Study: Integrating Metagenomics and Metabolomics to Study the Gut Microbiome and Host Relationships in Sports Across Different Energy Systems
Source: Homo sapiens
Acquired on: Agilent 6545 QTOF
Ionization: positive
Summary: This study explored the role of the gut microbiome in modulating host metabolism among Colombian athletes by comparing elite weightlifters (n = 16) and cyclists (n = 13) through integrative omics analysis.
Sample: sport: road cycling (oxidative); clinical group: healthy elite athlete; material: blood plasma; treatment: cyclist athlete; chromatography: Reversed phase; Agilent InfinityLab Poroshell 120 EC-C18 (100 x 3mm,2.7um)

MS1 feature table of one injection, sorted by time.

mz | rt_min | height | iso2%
1073.926 | 8.69 | 3.4e3 | -
1088.674 | 8.69 | 1.9e3 | -
1088.931 | 8.69 | 1.9e3 | -
538.350 | 8.69 | 1.8e3 | -
1014.522 | 8.69 | 1.8e3 | -
1083.921 | 8.69 | 1.7e3 | -
1000.263 | 8.69 | 1.7e3 | -
965.049 | 8.69 | 1.2e3 | -
1083.805 | 8.69 | 1.1e3 | -
1080.425 | 8.69 | 1.1e3 | -
982.942 | 8.69 | 1.1e3 | -
1073.424 | 8.71 | 5.9e3 | -
1073.172 | 8.71 | 3.1e3 | -
954.271 | 8.71 | 2.8e3 | -
965.550 | 8.71 | 2.8e3 | -
1085.552 | 8.71 | 2.4e3 | -
868.847 | 8.71 | 2.4e3 | -
1088.801 | 8.71 | 1.9e3 | -
1089.059 | 8.71 | 1.9e3 | -
954.716 | 8.71 | 1.9e3 | -
373.274 | 8.71 | 1.4e3 | -
1073.549 | 8.72 | 5.6e3 | -
1073.300 | 8.72 | 4.5e3 | -
355.263 | 8.72 | 3.4e3 | -
106.086 | 8.72 | 3.1e3 | -
1074.050 | 8.72 | 2.7e3 | -
1092.550 | 8.72 | 2.1e3 | -
1073.048 | 8.72 | 2.1e3 | -
954.156 | 8.72 | 1.9e3 | -
954.046 | 8.72 | 1.8e3 | -
954.598 | 8.72 | 1.7e3 | -
1073.612 | 8.74 | 1.3e3 | -
244.264 | 8.76 | 2.1e3 | -
236.238 | 8.76 | 1.8e3 | -
1086.628 | 8.77 | 2.6e3 | -
1096.923 | 8.77 | 1.3e3 | -
122.054 | 8.77 | 1.2e3 | -
1094.179 | 8.79 | 2.7e3 | -
1094.425 | 8.79 | 1.9e3 | -
1089.935 | 8.79 | 1.6e3 | -
87.924 | 8.79 | 1.4e3 | -
1096.680 | 8.79 | 1.3e3 | -
1090.058 | 8.79 | 1.3e3 | -
249.221 | 8.79 | 1.2e3 | -
966.278 | 8.80 | 3.2e3 | -
93.034 | 8.80 | 2.8e3 | -
121.040 | 8.80 | 2.3e3 | -
1087.987 | 8.80 | 2.0e3 | -
1094.305 | 8.80 | 1.7e3 | -
972.267 | 8.80 | 1.4e3 | -
966.501 | 8.82 | 5.3e3 | -
1087.365 | 8.82 | 5.3e3 | -
1087.494 | 8.82 | 4.8e3 | -
1094.051 | 8.82 | 2.6e3 | -
1090.185 | 8.82 | 2.4e3 | -
952.608 | 8.82 | 2.3e3 | -
952.160 | 8.82 | 2.2e3 | -
1071.116 | 8.82 | 2.1e3 | -
1089.813 | 8.82 | 1.4e3 | -
966.667 | 8.82 | 1.2e3 | -
99.958 | 8.82 | 1.1e3 | -
702.343 | 8.82 | 1.1e3 | -
966.554 | 8.82 | 1.1e3 | -
966.390 | 8.84 | 4.3e3 | -
1071.225 | 8.84 | 2.6e3 | -
952.051 | 8.84 | 1.7e3 | -
107.086 | 8.84 | 1.1e3 | -
1071.856 | 8.84 | 1.1e3 | -
1071.806 | 8.85 | 5.0e3 | -
952.272 | 8.85 | 3.1e3 | -
1070.803 | 8.85 | 2.7e3 | -
1078.043 | 8.85 | 1.9e3 | -
200.238 | 8.85 | 1.7e3 | -
1074.174 | 8.85 | 1.5e3 | -
1094.549 | 8.85 | 1.2e3 | -
184.074 | 8.85 | 1.0e3 | -
472.304 | 8.87 | 4.3e3 | -
456.332 | 8.87 | 4.2e3 | -
1071.364 | 8.87 | 2.7e3 | -
1071.244 | 8.87 | 2.7e3 | -
1072.058 | 8.87 | 2.5e3 | -
207.175 | 8.87 | 1.7e3 | -
967.281 | 8.87 | 1.5e3 | -
339.269 | 8.87 | 1.4e3 | -
1077.798 | 8.87 | 1.2e3 | -
1071.752 | 8.87 | 1.2e3 | -
952.378 | 8.89 | 2.3e3 | -
1058.676 | 8.89 | 2.1e3 | -
1058.547 | 8.89 | 2.1e3 | -
109.101 | 8.89 | 1.3e3 | -
1058.293 | 8.89 | 1.2e3 | -
195.121 | 8.89 | 1.0e3 | -
1058.423 | 8.92 | 2.3e3 | -
1089.804 | 8.92 | 1.1e3 | -
1089.927 | 8.92 | 1.1e3 | -
270.279 | 8.94 | 3.6e3 | -
235.005 | 8.94 | 2.7e3 | -
1082.812 | 8.94 | 2.3e3 | -
223.006 | 8.94 | 1.5e3 | -
135.080 | 8.94 | 1.4e3 | -
718.280 | 8.94 | 1.4e3 | -
1086.357 | 8.94 | 1.4e3 | -
1082.935 | 8.95 | 1.9e3 | -
209.154 | 8.95 | 1.9e3 | -
1067.054 | 8.95 | 1.5e3 | -
332.317 | 8.97 | 3.7e3 | -
289.327 | 8.97 | 3.0e3 | -
1083.193 | 8.97 | 2.7e3 | -
1083.064 | 8.97 | 2.5e3 | -
1066.929 | 8.97 | 2.4e3 | -
263.082 | 8.97 | 1.6e3 | -
118.098 | 8.97 | 1.2e3 | -
980.272 | 8.97 | 1.2e3 | -
1066.687 | 8.97 | 1.1e3 | -
595.348 | 8.99 | 6.2e3 | -
617.330 | 8.99 | 2.1e3 | -
180.102 | 8.99 | 2.0e3 | -
263.080 | 9.00 | 1.3e3 | -
277.180 | 9.00 | 1.2e3 | -
1083.573 | 9.00 | 1.1e3 | -
140.068 | 9.00 | 1.1e3 | -
272.259 | 9.02 | 2.3e3 | -
1066.801 | 9.02 | 1.7e3 | -
80.940 | 9.02 | 1.2e3 | -
214.253 | 9.05 | 5.1e3 | -
242.284 | 9.05 | 1.3e3 | -
86.938 | 9.05 | 1.1e3 | -
116.971 | 9.05 | 1.1e3 | -
215.257 | 9.07 | 1.5e3 | -
412.306 | 9.07 | 1.4e3 | -
303.170 | 9.10 | 2.4e3 | -
77.039 | 9.10 | 1.8e3 | -
615.314 | 9.10 | 1.5e3 | -
165.055 | 9.10 | 1.2e3 | -
117.935 | 9.12 | 1.8e3 | -
286.274 | 9.13 | 4.4e3 | -
268.264 | 9.13 | 2.0e3 | -
258.280 | 9.15 | 1.4e3 | -
356.280 | 9.17 | 2.6e3 | -
461.289 | 9.17 | 2.2e3 | -
106.086 | 9.18 | 6.8e3 | -
67.998 | 9.18 | 1.2e3 | -
118.098 | 9.18 | 1.1e3 | -
332.297 | 9.20 | 3.2e3 | -
388.306 | 9.22 | 2.8e3 | -
225.131 | 9.22 | 1.1e3 | -
262.253 | 9.23 | 6.2e3 | -
135.044 | 9.23 | 4.6e3 | -
378.241 | 9.23 | 4.3e3 | -
251.128 | 9.23 | 2.9e3 | -
153.055 | 9.23 | 1.8e3 | -
106.942 | 9.23 | 1.3e3 | -
139.039 | 9.23 | 1.3e3 | -
237.112 | 9.27 | 4.8e3 | -
255.123 | 9.27 | 3.4e3 | -
311.185 | 9.27 | 3.2e3 | -
333.167 | 9.27 | 2.1e3 | -
201.055 | 9.27 | 1.8e3 | -
75.974 | 9.27 | 1.3e3 | -
348.990 | 9.28 | 1.2e3 | -
271.243 | 9.30 | 1.9e3 | -
174.992 | 9.30 | 1.6e3 | -
116.973 | 9.30 | 1.5e3 | -
200.237 | 9.30 | 1.4e3 | -
251.001 | 9.30 | 1.4e3 | -
304.284 | 9.32 | 5.5e3 | -
540.367 | 9.32 | 2.8e3 | -
133.101 | 9.32 | 1.1e3 | -
222.113 | 9.33 | 1.3e3 | -
118.943 | 9.33 | 1.2e3 | -
98.951 | 9.35 | 1.5e3 | -
97.008 | 9.35 | 1.2e3 | -
458.348 | 9.38 | 5.3e3 | -
316.248 | 9.38 | 4.9e3 | -
109.101 | 9.38 | 1.2e3 | -
105.033 | 9.38 | 1.0e3 | -
368.280 | 9.40 | 5.3e3 | -
461.291 | 9.40 | 3.6e3 | -
286.145 | 9.40 | 2.3e3 | -
415.211 | 9.42 | 2.8e3 | -
119.086 | 9.42 | 2.8e3 | -
1023.416 | 9.43 | 7.4e3 | -
1023.356 | 9.43 | 5.8e3 | -
1023.240 | 9.43 | 5.8e3 | -
1023.124 | 9.43 | 5.6e3 | -
1023.474 | 9.43 | 4.8e3 | -
966.556 | 9.43 | 3.5e3 | -
1023.647 | 9.43 | 3.1e3 | -
437.194 | 9.43 | 2.5e3 | -
1023.708 | 9.43 | 2.1e3 | -
1086.814 | 9.43 | 2.1e3 | -
1080.302 | 9.43 | 1.9e3 | -
1088.378 | 9.43 | 1.8e3 | -
1090.497 | 9.43 | 1.7e3 | -
1086.752 | 9.43 | 1.3e3 | -
959.773 | 9.43 | 1.2e3 | -
1089.806 | 9.43 | 1.1e3 | -
1078.999 | 9.45 | 6.5e3 | -
1086.939 | 9.45 | 5.8e3 | -
1023.185 | 9.45 | 5.3e3 | -
